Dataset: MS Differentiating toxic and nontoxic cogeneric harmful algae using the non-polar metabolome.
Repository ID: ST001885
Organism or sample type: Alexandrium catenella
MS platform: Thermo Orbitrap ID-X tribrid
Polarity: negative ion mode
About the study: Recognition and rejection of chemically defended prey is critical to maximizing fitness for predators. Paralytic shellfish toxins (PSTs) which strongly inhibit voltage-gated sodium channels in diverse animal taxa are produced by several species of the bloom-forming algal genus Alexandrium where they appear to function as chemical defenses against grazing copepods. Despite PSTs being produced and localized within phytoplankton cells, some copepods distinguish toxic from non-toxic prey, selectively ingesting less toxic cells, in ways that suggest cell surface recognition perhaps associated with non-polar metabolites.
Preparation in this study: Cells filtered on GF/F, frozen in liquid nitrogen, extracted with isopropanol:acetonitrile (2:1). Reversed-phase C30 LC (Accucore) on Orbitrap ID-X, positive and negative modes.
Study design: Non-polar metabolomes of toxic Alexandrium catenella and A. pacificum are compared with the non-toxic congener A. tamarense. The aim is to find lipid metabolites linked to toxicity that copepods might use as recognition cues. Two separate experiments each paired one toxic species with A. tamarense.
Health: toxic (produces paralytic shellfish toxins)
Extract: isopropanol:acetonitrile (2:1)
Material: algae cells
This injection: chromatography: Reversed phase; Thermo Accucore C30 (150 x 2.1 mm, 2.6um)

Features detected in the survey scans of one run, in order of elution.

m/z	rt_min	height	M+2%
1028.560	6.21	5.4e5	32
1066.577	6.21	2.1e5	-
926.685	6.21	1.6e5	-
1266.675	6.21	1.6e5	-
1226.578	6.21	1.5e5	-
1783.711	6.21	9.7e4	-
170.833	6.21	9.7e4	-
168.836	6.21	9.3e4	-
1123.705	6.21	9.2e4	-
1418.748	6.22	1.6e5	-
1302.793	6.22	1.5e5	-
1011.715	6.22	1.4e5	-
1143.541	6.22	1.4e5	-
212.911	6.22	1.4e5	-
975.626	6.22	1.1e5	-
1093.668	6.22	1.1e5	-
933.683	6.23	5.6e5	20
1097.730	6.23	2.4e5	-
320.998	6.23	8.9e4	-
1848.082	6.24	4.9e5	106
1266.793	6.24	4.5e5	-
1192.743	6.24	2.3e5	-
1265.673	6.24	1.4e5	-
1044.600	6.24	1.1e5	-
254.987	6.24	9.8e4	-
451.002	6.24	9.6e4	-
339.007	6.24	8.4e4	-
935.519	6.25	5.2e5	-
949.496	6.25	1.8e5	50
505.011	6.25	1.3e5	-
803.589	6.25	1.3e5	-
415.001	6.25	1.2e5	-
633.035	6.25	1.2e5	-
1082.714	6.25	1.1e5	-
995.486	6.25	1.0e5	-
440.998	6.25	1.0e5	-
408.991	6.25	9.4e4	-
1321.330	6.26	3.1e5	106
695.547	6.26	1.2e5	-
723.535	6.26	1.2e5	-
1022.691	6.26	1.1e5	-
1303.797	6.26	1.0e5	-
244.986	6.26	8.4e4	-
1115.670	6.27	2.9e5	-
1012.719	6.27	1.1e5	-
467.014	6.27	9.6e4	-
326.988	6.27	9.1e4	-
692.340	6.28	1.9e5	-
996.677	6.29	3.7e5	31
598.541	6.29	1.4e5	-
712.519	6.29	8.6e4	-
305.023	6.29	8.4e4	-
1957.066	6.30	3.0e5	-
1825.002	6.30	1.3e5	74
829.605	6.30	2.8e5	-
1970.059	6.30	8.7e4	-
1945.977	6.31	2.8e5	-
1963.972	6.31	1.0e5	83
1123.466	6.31	9.0e4	-
1071.473	6.32	5.3e5	41
1929.982	6.32	4.2e5	-
1955.066	6.32	3.0e5	-
992.488	6.32	2.4e5	-
977.462	6.32	2.4e5	57
1117.463	6.32	1.5e5	47
827.514	6.32	1.4e5	-
373.010	6.33	1.9e5	-
1021.666	6.33	1.5e5	-
1025.467	6.33	1.2e5	-
248.996	6.33	1.0e5	-
401.005	6.33	9.3e4	-
897.593	6.33	8.6e4	-
1569.039	6.34	3.6e5	54
993.705	6.34	1.7e5	-
180.989	6.34	8.7e4	-
757.543	6.35	3.8e5	16
547.022	6.35	9.0e4	-
593.082	6.35	8.3e4	-
825.531	6.36	2.3e5	-
1481.895	6.36	2.1e5	48
1007.489	6.36	1.8e5	-
345.104	6.36	1.6e5	-
1069.757	6.36	1.5e5	-
1063.747	6.36	1.2e5	-
401.005	6.36	9.4e4	-
1956.066	6.37	3.1e5	-
1954.063	6.37	2.9e5	-
1973.061	6.37	1.4e5	42
1959.069	6.37	1.2e5	-
250.995	6.37	1.0e5	-
1151.741	6.37	1.0e5	-
479.091	6.37	9.0e4	-
1613.066	6.37	8.7e4	-
194.989	6.37	8.2e4	-
1147.747	6.38	2.0e5	38
1265.672	6.38	8.7e4	-
1096.776	6.39	8.9e4	-
1161.562	6.40	1.6e5	-
1143.571	6.40	1.6e5	-
1031.439	6.40	1.4e5	95
1348.765	6.40	1.0e5	-
661.030	6.40	9.9e4	-
1069.531	6.40	9.6e4	-
1952.144	6.40	9.3e4	-
1028.560	6.41	3.5e5	30
1147.547	6.41	3.2e5	31
1123.554	6.41	2.1e5	-
1111.565	6.41	1.8e5	-
1259.749	6.41	1.2e5	64
1055.560	6.41	1.1e5	-
1111.496	6.41	9.5e4	-
445.012	6.41	9.4e4	-
1020.787	6.41	8.7e4	-
1114.815	6.42	3.7e5	43
1071.715	6.42	3.2e5	-
1175.746	6.42	2.4e5	33
1010.560	6.42	1.4e5	-
993.634	6.42	1.2e5	-
1108.588	6.42	1.2e5	-
1066.578	6.42	1.1e5	-
833.652	6.42	4.4e5	29
815.626	6.42	2.4e5	-
173.435	6.42	2.2e5	-
1085.536	6.42	2.0e5	44
1144.575	6.42	1.7e5	-
1019.650	6.42	1.5e5	-
629.024	6.42	1.2e5	-
1384.796	6.42	1.1e5	-
1800.228	6.42	8.7e4	107
883.614	6.42	8.3e4	-
159.975	6.43	1.4e5	-
1141.686	6.43	1.0e5	-
565.011	6.43	8.7e4	-
1099.551	6.43	8.6e4	-
172.830	6.43	8.5e4	-
515.052	6.43	8.5e4	-
1361.963	6.44	3.5e5	42
1550.018	6.44	2.8e5	40
724.503	6.44	2.7e5	-
1826.241	6.44	1.4e5	85
1579.084	6.44	1.2e5	-
1144.544	6.44	9.0e4	-
170.833	6.45	8.5e4	-
656.515	6.46	5.6e5	-
860.671	6.46	4.7e5	-
1606.095	6.46	4.1e5	76
719.532	6.46	2.9e5	-
750.519	6.46	2.5e5	-
1407.879	6.46	1.2e5	-
673.526	6.46	1.1e5	-
577.011	6.46	9.3e4	-
1238.904	6.46	8.9e4	-
170.987	6.46	8.7e4	-
1036.603	6.46	8.6e4	-
1236.021	6.47	3.6e5	32
1044.600	6.47	3.2e5	26
975.682	6.47	2.9e5	-
1151.539	6.47	2.3e5	-
1455.912	6.47	1.9e5	43
1115.702	6.47	1.5e5	-
1149.540	6.47	1.5e5	-
351.008	6.47	1.1e5	-
1143.700	6.47	1.1e5	-
242.987	6.47	9.9e4	-
949.735	6.47	9.5e4	-
719.583	6.48	2.5e5	-
629.491	6.48	1.6e5	-
709.562	6.48	1.6e5	-
963.477	6.48	1.5e5	-
1166.794	6.48	1.3e5	-
941.673	6.48	1.2e5	-
947.662	6.48	1.2e5	-
1041.581	6.48	1.1e5	-
1025.711	6.48	1.1e5	-
549.018	6.48	1.1e5	-
1287.039	6.48	1.0e5	-
545.501	6.48	9.8e4	-
1035.673	6.48	8.7e4	-
401.042	6.48	8.6e4	-
1288.035	6.49	4.0e5	29
248.961	6.49	4.0e5	-
543.504	6.49	2.4e5	-
1261.040	6.49	1.9e5	-
1234.044	6.49	1.7e5	-
959.684	6.49	1.2e5	-
569.022	6.49	1.0e5	-
417.017	6.49	1.0e5	-
755.539	6.49	9.7e4	-
1059.715	6.49	9.3e4	-
439.416	6.49	8.6e4	-
453.432	6.49	8.4e4	-
1049.694	6.50	3.5e5	18
967.689	6.50	3.3e5	-
876.626	6.50	3.2e5	-
973.679	6.50	2.8e5	-
1062.065	6.50	2.4e5	48
825.640	6.50	1.9e5	-
1011.715	6.50	1.6e5	-
593.082	6.50	1.5e5	-
180.973	6.50	1.4e5	-
